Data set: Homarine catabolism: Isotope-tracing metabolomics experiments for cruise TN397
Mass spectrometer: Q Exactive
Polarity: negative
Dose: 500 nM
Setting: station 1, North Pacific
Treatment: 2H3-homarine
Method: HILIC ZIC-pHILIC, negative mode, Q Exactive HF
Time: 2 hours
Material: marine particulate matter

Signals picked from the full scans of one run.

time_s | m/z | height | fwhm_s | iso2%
256 | 124.0386 | 6.0e4 | 7 | -
256 | 238.1278 | 5.9e4 | 9 | -
256 | 137.0823 | 5.3e4 | 13 | -
257 | 213.0890 | 1.2e5 | 10 | -
257 | 213.0736 | 1.1e5 | 5 | -
257 | 96.9837 | 6.1e4 | 7 | -
258 | 170.9961 | 7.6e4 | 47 | -
258 | 137.0710 | 7.6e4 | 29 | -
258 | 157.0114 | 5.5e4 | 7 | -
258 | 199.1700 | 5.4e4 | 17 | -
259 | 115.0754 | 2.7e5 | 71 | -
259 | 214.0807 | 1.1e5 | 31 | -
259 | 187.0812 | 6.3e4 | 14 | -
259 | 228.0694 | 4.3e4 | 14 | -
260 | 139.9372 | 5.9e4 | 38 | -
260 | 116.9333 | 4.3e4 | 15 | -
262 | 61.0014 | 2.6e5 | 11 | -
264 | 146.0351 | 1.6e5 | 7 | -
264 | 117.0196 | 1.5e5 | 7 | -
265 | 169.0513 | 9.8e4 | 18 | -
265 | 166.0616 | 7.5e4 | 4 | -
265 | 158.0544 | 5.7e4 | 6 | -
266 | 116.0243 | 3.2e5 | 6 | -
266 | 94.0399 | 1.5e5 | 8 | -
266 | 80.0241 | 1.0e5 | 7 | -
266 | 116.0343 | 6.1e4 | 5 | -
267 | 213.0890 | 1.4e5 | 10 | -
267 | 123.0189 | 1.4e5 | 6 | -
267 | 155.0354 | 8.5e4 | 35 | -
267 | 176.0572 | 8.0e4 | 15 | -
267 | 229.0843 | 5.6e4 | 6 | -
267 | 124.0401 | 5.6e4 | 11 | -
267 | 63.9913 | 3.4e5 | 15 | -
267 | 235.9533 | 6.9e4 | 6 | -
268 | 62.9842 | 1.9e5 | 16 | -
269 | 209.9487 | 2.7e5 | 12 | -
269 | 146.9650 | 2.0e5 | 17 | -
271 | 61.0010 | 4.8e5 | 11 | -
271 | 273.0765 | 1.2e5 | 13 | -
273 | 101.0345 | 8.9e4 | 20 | -
273 | 66.0165 | 7.4e4 | 14 | -
273 | 134.0543 | 5.5e4 | 16 | -
273 | 91.0389 | 5.3e4 | 7 | -
274 | 95.9790 | 3.6e5 | 84 | -
274 | 61.9980 | 1.0e5 | 8 | -
275 | 107.0240 | 5.2e5 | 7 | -
275 | 76.9868 | 4.5e5 | 16 | -
275 | 138.0663 | 4.4e5 | 8 | -
275 | 161.0824 | 2.7e5 | 7 | -
275 | 84.0191 | 2.5e5 | 5 | -
275 | 104.0243 | 2.5e5 | 8 | -
275 | 98.0348 | 2.4e5 | 5 | -
275 | 74.0235 | 2.4e5 | 25 | -
275 | 125.0346 | 2.3e5 | 7 | -
275 | 112.0505 | 1.9e5 | 4 | -
275 | 73.0157 | 1.4e5 | 27 | -
275 | 120.0192 | 1.4e5 | 5 | -
275 | 85.0395 | 1.3e5 | 14 | -
275 | 166.0615 | 1.2e5 | 5 | -
275 | 80.0242 | 1.1e5 | 5 | -
275 | 119.0353 | 1.1e5 | 51 | -
275 | 151.0505 | 7.3e4 | 15 | -
275 | 105.9824 | 6.8e4 | 7 | -
276 | 61.9614 | 1.5e5 | 9 | -
276 | 62.0132 | 9.2e4 | 5 | -
276 | 126.0298 | 8.5e4 | 11 | -
276 | 248.7669 | 7.3e4 | 5 | -
276 | 164.0651 | 4.3e4 | 15 | -
277 | 235.9534 | 7.5e4 | 23 | -
277 | 114.0550 | 4.2e4 | 17 | -
277 | 129.0547 | 7.5e4 | 39 | -
279 | 149.0460 | 3.5e5 | 7 | -
279 | 146.0714 | 3.4e5 | 12 | -
279 | 135.0666 | 3.3e5 | 6 | -
279 | 121.0397 | 3.1e5 | 31 | -
279 | 198.0781 | 2.8e5 | 4 | -
279 | 189.0777 | 2.5e5 | 15 | -
279 | 200.0937 | 2.3e5 | 7 | -
279 | 216.0888 | 1.8e5 | 8 | -
279 | 225.0891 | 1.7e5 | 5 | -
279 | 95.0603 | 1.6e5 | 7 | -
279 | 117.0196 | 1.1e5 | 13 | -
279 | 176.0823 | 1.0e5 | 12 | -
279 | 126.0662 | 9.9e4 | 12 | -
279 | 146.0463 | 9.8e4 | 31 | -
279 | 230.1046 | 9.6e4 | 17 | -
279 | 237.0892 | 8.8e4 | 11 | -
279 | 223.0735 | 8.4e4 | 5 | -
279 | 119.0478 | 8.1e4 | 30 | -
279 | 176.0572 | 7.5e4 | 11 | -
279 | 191.0567 | 7.4e4 | 20 | -
279 | 227.1046 | 7.3e4 | 20 | -
279 | 131.0434 | 7.2e4 | 9 | -
279 | 158.0544 | 5.9e4 | 6 | -
279 | 147.0555 | 5.1e4 | 11 | -
280 | 78.9177 | 7.3e4 | 30 | -
280 | 82.9598 | 6.5e4 | 10 | -
280 | 132.0386 | 4.5e4 | 5 | -
281 | 101.0232 | 6.4e4 | 21 | -
282 | 109.0508 | 1.4e5 | 14 | -
282 | 141.0660 | 6.1e4 | 5 | -
282 | 61.0061 | 5.5e4 | 10 | -
283 | 115.0754 | 2.5e5 | 198 | -
283 | 239.1056 | 7.5e4 | 24 | -
283 | 99.0552 | 5.0e4 | 6 | -
283 | 165.0406 | 4.1e4 | 8 | -
284 | 137.0710 | 7.9e4 | 18 | -
284 | 110.0712 | 6.0e4 | 15 | -
285 | 135.9700 | 6.3e4 | 19 | -
286 | 61.0012 | 4.1e5 | 8 | -
286 | 61.0358 | 1.3e5 | 39 | -
286 | 214.0807 | 1.1e5 | 12 | -
286 | 201.0889 | 8.4e4 | 26 | -
286 | 91.0389 | 5.6e4 | 12 | -
286 | 99.0076 | 4.8e4 | 12 | -
287 | 213.0891 | 1.5e5 | 29 | -
287 | 107.0604 | 5.7e4 | 9 | -
287 | 199.0619 | 5.2e4 | 10 | -
288 | 187.0732 | 9.1e4 | 7 | -
288 | 123.0302 | 7.4e4 | 17 | -
288 | 93.0195 | 6.7e4 | 20 | -
288 | 180.0772 | 4.5e4 | 24 | -
288 | 249.0980 | 6.5e4 | 57 | -
288 | 171.1384 | 6.5e4 | 37 | -
289 | 126.0662 | 5.9e4 | 7 | -
289 | 139.0615 | 5.8e4 | 29 | -
289 | 151.0697 | 5.0e4 | 12 | -
290 | 210.0782 | 9.9e4 | 15 | -
290 | 108.0322 | 4.6e4 | 10 | -
291 | 256.2363 | 1.6e5 | 39 | -
291 | 213.0736 | 1.2e5 | 7 | -
291 | 112.0141 | 5.6e4 | 22 | -
292 | 100.0029 | 6.8e4 | 7 | -
292 | 196.0625 | 6.4e4 | 13 | -
292 | 97.0032 | 4.6e4 | 11 | -
294 | 166.0615 | 7.4e4 | 7 | -
295 | 76.9868 | 4.8e5 | 7 | -
295 | 137.0540 | 6.6e4 | 18 | -
295 | 115.0138 | 5.4e4 | 12 | -
295 | 205.0727 | 4.9e4 | 11 | -
296 | 117.9276 | 5.5e4 | 10 | -
296 | 154.9465 | 4.9e4 | 8 | -
297 | 143.0353 | 7.1e4 | 31 | -
298 | 61.0368 | 9.9e4 | 8 | -
298 | 61.0275 | 9.0e4 | 5 | -
298 | 155.0354 | 8.9e4 | 9 | -
298 | 94.0035 | 8.3e4 | 33 | -
298 | 218.1046 | 5.8e4 | 9 | -
298 | 124.0587 | 4.9e4 | 6 | -
299 | 146.0544 | 7.3e4 | 14 | -
299 | 158.0544 | 4.7e4 | 7 | -
300 | 133.0397 | 1.7e5 | 19 | -
300 | 146.0351 | 1.3e5 | 6 | -
300 | 164.0709 | 1.0e5 | 23 | -
300 | 174.0666 | 9.7e4 | 4 | -
300 | 193.0726 | 8.8e4 | 32 | -
300 | 157.0114 | 5.7e4 | 7 | -
300 | 132.0193 | 5.2e4 | 19 | -
300 | 176.0936 | 4.9e4 | 8 | -
300 | 192.0887 | 4.1e4 | 7 | -
301 | 111.0189 | 2.1e5 | 39 | -
301 | 179.0568 | 1.0e5 | 14 | -
301 | 85.0031 | 9.2e4 | 14 | -
301 | 101.0345 | 8.9e4 | 6 | -
301 | 154.0613 | 8.5e4 | 16 | -
301 | 176.0823 | 7.9e4 | 23 | -
301 | 126.0298 | 7.4e4 | 18 | -
301 | 178.0727 | 7.0e4 | 10 | -
301 | 100.0029 | 5.7e4 | 21 | -
301 | 122.0543 | 5.5e4 | 6 | -
301 | 238.1275 | 5.2e4 | 17 | -
301 | 229.0841 | 4.6e4 | 8 | -
302 | 134.0462 | 3.6e5 | 15 | -
302 | 141.0659 | 4.3e4 | 13 | -
303 | 61.0044 | 7.9e4 | 14 | -
303 | 126.0662 | 5.2e4 | 7 | -
304 | 78.9177 | 6.7e4 | 16 | -
305 | 68.0242 | 9.0e4 | 28 | -
305 | 147.0303 | 7.0e4 | 26 | -
306 | 239.1399 | 8.2e4 | 94 | -
308 | 248.7660 | 6.3e4 | 11 | -
309 | 80.0106 | 6.0e4 | 26 | -
309 | 235.9534 | 4.1e4 | 13 | -
310 | 146.0462 | 8.5e4 | 13 | -
310 | 125.0710 | 7.5e4 | 25 | -
310 | 139.9371 | 7.2e4 | 50 | -
310 | 174.0666 | 7.2e4 | 10 | -
310 | 99.0553 | 7.1e4 | 32 | -
310 | 121.0590 | 6.8e4 | 5 | -
310 | 196.0624 | 6.6e4 | 6 | -
310 | 211.0734 | 6.4e4 | 5 | -
310 | 159.0305 | 6.0e4 | 8 | -
310 | 96.0444 | 5.0e4 | 21 | -
310 | 164.0570 | 4.8e4 | 5 | -
310 | 77.9684 | 4.1e4 | 7 | -
311 | 61.0014 | 2.3e5 | 10 | -
311 | 119.0240 | 1.4e5 | 5 | -
311 | 230.1047 | 6.2e4 | 16 | -
311 | 116.0342 | 6.0e4 | 10 | -
311 | 201.0888 | 5.4e4 | 6 | -
